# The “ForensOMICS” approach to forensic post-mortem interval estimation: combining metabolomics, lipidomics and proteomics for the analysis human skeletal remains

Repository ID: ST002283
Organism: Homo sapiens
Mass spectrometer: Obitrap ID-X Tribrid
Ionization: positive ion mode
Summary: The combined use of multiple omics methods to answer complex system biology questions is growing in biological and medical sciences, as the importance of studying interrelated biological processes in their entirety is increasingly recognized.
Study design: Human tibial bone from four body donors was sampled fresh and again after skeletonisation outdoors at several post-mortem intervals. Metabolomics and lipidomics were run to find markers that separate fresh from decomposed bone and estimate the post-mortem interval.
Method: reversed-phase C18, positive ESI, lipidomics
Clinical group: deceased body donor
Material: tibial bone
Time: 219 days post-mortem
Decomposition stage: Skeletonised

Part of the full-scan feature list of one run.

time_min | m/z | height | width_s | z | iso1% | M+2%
9.85 | 848.732 | 1.7e5 | 2 | - | - | -
9.87 | 822.715 | 2.0e5 | 8 | - | - | -
9.88 | 742.641 | 3.9e5 | 6 | - | - | -
9.88 | 491.876 | 3.7e5 | 9 | - | - | -
9.88 | 749.604 | 3.1e5 | 5 | - | - | -
9.88 | 729.630 | 2.8e5 | 7 | - | - | -
9.88 | 651.789 | 2.2e5 | 22 | - | - | -
9.88 | 774.689 | 2.2e5 | 6 | - | - | -
9.88 | 579.532 | 2.2e5 | 5 | - | - | -
9.88 | 627.101 | 2.1e5 | 5 | - | - | -
9.88 | 514.376 | 1.8e5 | 13 | - | - | -
9.88 | 934.288 | 1.7e5 | 3 | - | - | -
9.88 | 444.333 | 1.6e5 | 13 | - | - | -
9.89 | 769.579 | 7.7e5 | 6 | 1 | 57 | -
9.89 | 507.561 | 7.5e5 | 6 | 1 | 35 | -
9.89 | 921.689 | 2.7e5 | 10 | - | - | -
9.89 | 628.587 | 2.0e5 | 3 | - | - | -
9.89 | 935.288 | 1.9e5 | 3 | - | - | -
9.89 | 511.439 | 1.8e5 | 15 | - | - | -
9.90 | 730.710 | 6.2e5 | 5 | - | - | -
9.90 | 931.635 | 2.9e5 | 3 | - | - | -
9.90 | 814.635 | 2.6e5 | 5 | - | - | -
9.90 | 968.164 | 2.5e5 | 4 | - | - | -
9.90 | 1185.846 | 2.3e5 | 17 | - | - | -
9.90 | 484.380 | 2.1e5 | 6 | - | - | -
9.91 | 595.471 | 4.2e5 | 4 | - | - | -
9.91 | 653.626 | 2.6e5 | 3 | - | - | -
9.92 | 830.716 | 5.7e5 | 6 | - | - | -
9.92 | 583.074 | 4.9e5 | 3 | - | - | -
9.92 | 666.641 | 4.7e5 | 9 | - | - | -
9.92 | 924.639 | 3.3e5 | 10 | - | - | -
9.92 | 744.563 | 3.1e5 | 3 | - | - | -
9.92 | 953.802 | 2.5e5 | 4 | - | - | -
9.92 | 602.472 | 2.1e5 | 6 | - | - | -
9.92 | 788.704 | 2.1e5 | 5 | - | - | -
9.93 | 652.121 | 5.6e5 | 7 | 2 | 108 | -
9.93 | 1184.842 | 3.6e5 | 10 | - | - | -
9.93 | 634.613 | 3.2e5 | 6 | - | - | -
9.93 | 866.597 | 3.2e5 | 11 | - | - | -
9.93 | 395.356 | 2.9e5 | 18 | - | - | -
